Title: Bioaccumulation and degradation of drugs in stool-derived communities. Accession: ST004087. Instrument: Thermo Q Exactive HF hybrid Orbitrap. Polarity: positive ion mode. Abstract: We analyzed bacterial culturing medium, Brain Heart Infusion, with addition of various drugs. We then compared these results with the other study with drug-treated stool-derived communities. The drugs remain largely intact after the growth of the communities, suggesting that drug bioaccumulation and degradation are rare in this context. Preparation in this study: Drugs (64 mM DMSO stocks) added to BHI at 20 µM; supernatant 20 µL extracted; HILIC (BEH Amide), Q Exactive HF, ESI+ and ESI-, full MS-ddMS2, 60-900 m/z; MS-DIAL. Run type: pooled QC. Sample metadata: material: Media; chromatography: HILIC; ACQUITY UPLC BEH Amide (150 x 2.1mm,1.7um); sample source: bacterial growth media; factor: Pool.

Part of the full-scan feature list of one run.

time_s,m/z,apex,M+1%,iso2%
138,457.196,3.8e6,-,-
138,282.049,3.4e6,-,-
138,130.065,2.3e6,-,-
138,528.995,2.2e6,-,-
138,447.031,1.6e6,-,-
138,327.958,1.2e6,-,-
138,112.051,1.2e6,-,-
138,244.093,1.2e6,-,-
138,545.118,1.0e6,-,-
138,201.089,7.5e5,-,-
138,240.145,7.4e5,-,-
138,60.499,7.1e5,-,-
138,537.155,6.4e5,-,-
138,325.960,4.7e6,-,-
138,290.847,3.7e6,-,-
138,409.921,3.5e6,-,-
138,206.886,3.0e6,-,-
138,252.046,1.9e6,-,-
138,471.201,1.8e6,-,-
138,124.923,1.8e6,-,-
138,404.135,1.6e6,-,-
138,437.216,1.4e6,-,-
138,331.117,1.3e6,-,-
138,411.920,1.1e6,-,-
138,79.990,7.6e5,-,-
138,394.209,7.2e5,-,-
138,602.366,6.9e5,-,-
138,554.338,6.5e5,-,-
139,411.049,1.9e6,-,-
139,114.092,1.3e6,-,-
139,292.846,1.1e6,-,-
139,249.127,8.5e5,-,-
139,488.097,6.1e5,-,-
139,375.937,3.4e6,-,-
139,377.064,2.8e6,-,-
139,427.219,2.0e6,-,-
139,465.175,1.6e6,-,-
139,301.095,1.3e6,-,-
139,459.898,1.2e6,-,-
139,302.150,1.2e6,-,-
139,131.675,1.1e6,-,-
139,293.973,1.1e6,-,-
139,587.319,6.5e5,-,-
140,173.129,2.8e6,-,-
140,433.245,2.3e6,25,-
140,524.308,2.2e6,-,-
140,399.260,2.1e6,-,-
140,195.161,2.1e6,-,-
140,131.678,1.9e6,-,-
140,132.528,1.9e6,-,-
140,553.335,1.7e6,-,-
140,345.184,1.4e6,-,-
140,75.032,7.8e5,-,-
140,543.859,7.3e5,-,-
140,86.321,5.7e5,-,-
140,265.112,3.5e6,-,-
140,86.082,2.0e6,-,-
140,86.111,1.7e6,-,-
140,305.067,1.3e6,-,-
140,469.188,1.1e6,-,-
140,441.235,8.4e5,-,-
140,544.987,8.1e5,-,-
140,442.266,4.5e5,-,-
140,209.129,2.7e6,-,-
140,227.152,1.4e6,-,-
141,242.161,1.6e6,-,-
141,431.233,1.6e6,-,-
141,300.042,1.6e6,-,-
141,359.229,1.1e6,-,-
141,264.111,1.1e6,-,-
141,548.307,1.0e6,-,-
141,607.382,9.9e5,-,-
141,366.202,8.6e5,-,-
141,150.058,6.2e5,-,-
141,334.179,6.1e5,-,-
141,728.408,5.4e5,-,-
141,326.148,2.9e6,-,-
141,295.166,2.5e6,25,-
141,196.097,2.1e6,-,-
141,618.259,1.8e6,-,-
141,550.793,1.8e6,75,-
141,360.192,1.5e6,-,-
141,332.218,1.4e6,-,-
141,227.139,1.3e6,-,-
141,230.152,1.3e6,-,-
141,292.166,9.5e5,-,-
141,569.771,8.3e5,-,-
141,391.208,8.3e5,-,-
141,70.066,7.7e5,-,-
141,397.185,7.4e5,-,-
141,286.140,7.4e5,-,-
141,720.375,4.7e5,-,-
142,330.166,3.9e6,15,-
142,160.097,1.5e6,-,-
142,588.351,1.4e6,-,-
142,711.361,1.3e6,-,-
142,631.345,1.2e6,-,-
142,370.174,9.5e5,-,-
142,130.087,9.4e5,-,-
142,765.487,8.4e5,-,-
142,213.124,8.1e5,-,-
142,600.247,7.4e5,-,-
142,312.203,7.2e5,-,-
142,384.190,7.2e5,-,-
142,562.291,6.8e5,-,-
142,171.149,5.5e5,-,-
142,200.165,4.6e5,-,-
142,114.066,4.4e5,-,-
142,302.208,4.9e6,17,-
142,340.164,4.8e6,-,-
142,144.102,3.1e6,-,-
142,182.081,2.6e6,-,-
142,461.261,1.7e6,-,-
142,239.114,1.3e6,-,-
142,479.298,9.3e5,-,-
142,669.301,6.0e5,-,-
142,204.123,6.0e5,-,-
142,379.208,5.5e5,-,-
142,404.158,4.1e5,-,-
142,322.176,4.1e6,-,-
142,134.106,3.7e6,-,-
142,360.132,2.7e6,-,-
142,212.139,2.2e6,-,-
142,270.156,1.6e6,-,-
142,134.109,1.5e6,-,-
142,368.122,1.4e6,-,-
142,356.158,1.3e6,-,-
142,429.271,5.4e5,-,-
142,456.282,4.3e5,-,-
142,260.053,4.2e5,-,-
142,83.061,3.7e5,-,-
143,132.076,4.1e6,-,-
143,313.128,3.5e6,-,-
143,320.164,2.8e6,-,-
143,318.203,2.1e6,-,-
143,346.234,1.8e6,-,-
143,617.330,1.6e6,-,-
143,242.114,9.1e5,-,-
143,102.092,8.1e5,-,-
143,343.234,4.5e6,-,-
143,329.182,3.6e6,-,-
143,275.171,3.5e6,-,-
143,326.208,3.1e6,-,-
143,821.441,1.8e6,-,-
143,859.398,1.7e6,-,-
143,104.071,1.7e6,-,-
143,547.297,1.2e6,-,-
143,249.127,4.7e6,-,-
143,553.298,3.3e6,35,-
143,199.108,8.2e5,-,-
144,117.728,3.7e6,-,-
144,118.449,2.5e6,-,-
144,117.726,2.5e6,-,-
144,443.286,2.2e6,-,-
144,257.147,2.1e6,-,-
144,236.162,1.8e6,-,-
144,462.304,3.6e6,-,-
144,140.068,1.9e6,-,-
145,527.319,1.7e6,-,-
145,97.076,1.5e6,-,-
145,187.108,8.5e5,-,-
145,62.061,3.9e6,-,-
145,292.166,3.8e6,-,-
145,70.066,2.8e6,-,-
145,614.306,1.8e6,-,-
145,635.340,4.4e6,43,-
145,600.247,3.1e6,-,-
145,326.148,3.1e6,-,-
145,673.296,2.2e6,-,-
145,805.392,2.2e6,60,-
145,300.192,2.1e6,-,-
145,181.097,2.0e6,-,-
145,243.109,1.5e6,-,-
145,64.038,1.0e6,-,-
146,208.181,3.1e6,-,-
146,224.139,1.9e6,-,-
146,389.240,1.3e6,-,-
146,366.203,9.3e5,-,-
146,102.055,3.8e6,-,-
146,151.058,2.9e6,-,-
146,747.339,2.9e6,32,-
146,276.134,2.6e6,-,-
146,146.081,2.0e6,-,-
146,417.214,2.0e6,-,-
146,254.161,1.5e6,-,-
146,518.264,1.5e6,-,-
146,100.076,1.4e6,-,-
146,320.162,1.3e6,-,-
146,157.102,1.2e6,-,-
146,145.097,1.1e6,-,-
146,450.245,1.1e6,-,-
146,610.356,1.0e6,-,-
146,106.049,1.0e6,-,-
146,814.455,8.9e5,-,-
146,231.171,8.3e5,-,-
146,166.053,7.5e5,-,-
146,486.293,6.9e5,-,-
146,380.193,6.2e5,-,-
146,134.031,5.6e5,-,-
146,211.108,3.6e5,-,-
146,378.215,3.4e5,-,-
147,385.245,4.8e6,22,-
147,213.123,4.7e6,12,-
147,195.161,2.8e6,-,-
147,242.114,2.1e6,-,-
147,141.082,1.8e6,-,-
147,553.335,1.8e6,53,-
147,221.092,1.7e6,-,-
147,796.365,1.6e6,46,21
147,306.147,1.3e6,-,-
147,61.011,1.2e6,-,-
147,357.177,1.2e6,-,-
147,102.128,1.1e6,-,-
147,429.271,1.1e6,-,-
147,345.213,9.9e5,-,-
147,401.287,9.8e5,-,-
147,112.103,9.1e5,-,-
147,241.155,7.9e5,-,-
147,314.208,7.4e5,-,-
147,795.425,5.4e5,-,-
147,364.188,5.4e5,-,-
147,447.227,5.1e5,-,-
147,370.174,4.2e5,-,-
147,500.309,4.0e5,-,-
147,295.177,4.0e5,-,-
147,275.103,3.8e5,-,-
147,475.256,3.6e5,-,-
147,403.255,3.6e5,-,-
147,84.045,3.1e5,-,-
147,619.291,4.7e6,34,-
147,267.134,4.7e6,16,-
147,126.103,1.1e6,-,-
147,217.118,7.6e5,-,-
147,359.229,6.7e5,-,-
147,201.124,6.2e5,-,-
147,377.192,5.6e5,-,-
147,444.282,4.7e5,-,-
147,300.203,4.5e5,-,-
147,233.113,4.2e5,-,-
147,382.245,4.0e5,-,-
148,157.097,1.4e6,-,-
148,274.176,1.4e6,-,-
148,72.600,5.6e5,-,-
148,185.092,4.2e5,-,-
148,229.093,3.8e5,-,-
148,288.679,3.8e5,-,-
148,167.082,3.4e5,-,-
148,375.213,3.3e5,-,-
148,118.597,3.3e5,-,-
148,72.488,1.9e6,-,-
148,270.156,1.6e6,-,-
148,72.490,1.1e6,-,-
148,155.081,9.5e5,-,-
148,652.904,9.2e5,-,-
148,163.098,8.5e5,-,-
148,352.187,6.2e5,-,-
148,198.124,6.2e5,-,-
148,163.102,5.9e5,-,-
148,130.050,4.7e5,-,-
148,244.129,4.1e5,-,-
148,84.266,3.8e5,-,-
148,72.601,3.4e5,-,-
148,281.150,4.6e6,17,-
148,411.260,3.9e6,21,-
148,286.176,3.6e6,13,-
148,378.202,3.3e6,23,-
148,181.097,2.7e6,-,-
148,130.086,2.6e6,-,-
148,330.203,2.0e6,17,-
148,86.060,1.9e6,-,-
148,472.277,1.9e6,20,-
148,546.293,1.8e6,37,-
148,449.240,1.4e6,-,-
148,367.150,1.3e6,-,-
148,357.213,1.2e6,-,-
148,103.087,1.2e6,-,-
148,470.298,1.2e6,22,-
148,84.081,1.0e6,-,-
148,698.408,9.4e5,34,-
148,365.192,9.0e5,-,-
148,289.139,8.8e5,-,-
148,218.102,7.5e5,-,-
148,158.081,7.4e5,-,-
148,415.255,6.2e5,-,-
148,391.209,5.6e5,-,-
148,176.092,5.2e5,-,-
148,263.172,4.8e5,-,-
148,254.114,4.8e5,-,-
148,350.173,4.5e5,-,-
148,238.108,4.4e5,-,-
148,229.118,4.2e5,-,-
148,312.192,3.3e5,-,-
149,659.340,4.6e6,34,8
149,245.161,2.3e6,9,-
149,245.125,1.6e6,-,-
149,373.245,1.5e6,-,-
149,187.108,1.5e6,-,-
149,245.150,1.4e6,-,-
149,780.391,1.3e6,44,-
149,262.119,1.1e6,19,-
149,141.066,9.6e5,-,-
149,620.273,7.5e5,-,-
149,224.176,7.0e5,-,-
149,156.077,6.9e5,-,-
149,147.090,5.8e5,-,-
149,446.261,5.6e5,-,-
149,385.209,5.1e5,-,-
149,226.082,4.8e5,-,-
149,294.155,4.5e5,-,-
149,226.119,4.5e5,-,-
149,397.245,4.1e5,-,-
149,402.235,3.5e5,-,-
149,506.298,3.3e5,-,-
149,520.277,3.3e5,-,-
149,686.399,3.1e6,37,-
149,328.139,1.7e6,19,-
149,681.322,1.6e6,34,-
149,89.071,1.2e6,-,-
149,183.113,8.9e5,-,-
149,122.064,6.7e5,-,-
149,568.274,6.6e5,-,-
149,354.200,6.4e5,-,-
149,310.174,6.1e5,-,-
149,555.245,5.1e5,-,-
149,588.303,5.1e5,41,-
149,105.037,5.0e5,-,-
149,316.150,4.0e5,-,-
149,720.391,3.1e5,-,-
150,225.121,3.5e6,7,-
150,525.267,1.6e6,30,-
150,243.134,1.5e6,13,-
150,551.300,1.5e6,57,-
150,222.121,1.2e6,-,-
150,562.291,9.1e5,-,-
150,181.058,8.4e5,-,-
150,573.783,6.9e5,44,-
150,134.113,6.5e5,-,-
150,140.068,4.2e6,-,-
150,247.103,1.4e6,-,-
150,730.362,1.3e6,-,-
150,607.275,1.1e6,67,-
150,201.087,8.9e5,-,-
150,245.090,6.8e5,-,-
150,524.308,3.4e5,-,-
150,327.091,3.3e5,-,-
150,315.090,7.9e5,-,-
150,259.103,6.1e5,-,-
150,267.072,5.9e5,-,-
150,449.013,4.0e5,-,-
150,709.256,3.4e5,-,-
150,798.350,3.4e5,-,-
151,362.020,3.2e6,17,-
151,245.051,2.9e6,-,-
151,294.033,2.1e6,-,-
151,313.038,1.7e6,-,-
151,381.026,1.5e6,-,-
151,702.864,1.2e6,-,-
151,547.249,1.1e6,-,-
151,165.055,1.0e6,-,-
151,136.076,9.6e5,-,-
151,430.008,9.1e5,-,-
151,350.121,7.6e5,-,-
151,641.269,7.4e5,63,-
151,215.127,6.4e5,-,-
151,497.995,5.5e5,-,-
151,703.304,5.4e5,25,-
151,105.043,5.0e5,-,-
151,569.231,4.7e5,-,-
151,335.059,3.5e5,-,-
151,565.982,3.4e5,-,-
151,841.924,3.4e5,-,-
151,675.263,3.4e5,108,-
151,163.048,3.2e5,-,-
151,498.902,4.0e6,9,-
151,434.000,3.8e6,10,-
151,501.988,2.5e6,13,-
151,87.044,2.4e6,-,-
151,566.889,2.4e6,11,-
151,185.115,1.7e6,12,-
151,569.975,1.3e6,-,-
151,637.962,8.6e5,-,-
151,437.086,8.0e5,-,-
151,176.066,7.5e5,-,-
151,301.111,7.1e5,-,-
151,838.839,7.0e5,-,-
151,705.950,6.3e5,-,-
151,369.099,6.2e5,-,-
151,573.061,6.0e5,-,-
151,505.073,4.8e5,-,-
151,203.077,4.6e5,-,-
151,773.937,4.2e5,-,-
151,725.285,3.6e5,-,-
151,637.218,3.5e5,-,-
151,300.988,3.4e5,-,-
152,86.060,4.8e6,-,-
152,126.137,3.8e6,6,-
152,634.876,1.5e6,-,-
152,170.101,1.0e6,-,-
152,80.131,9.4e5,-,-
152,770.851,7.7e5,-,-
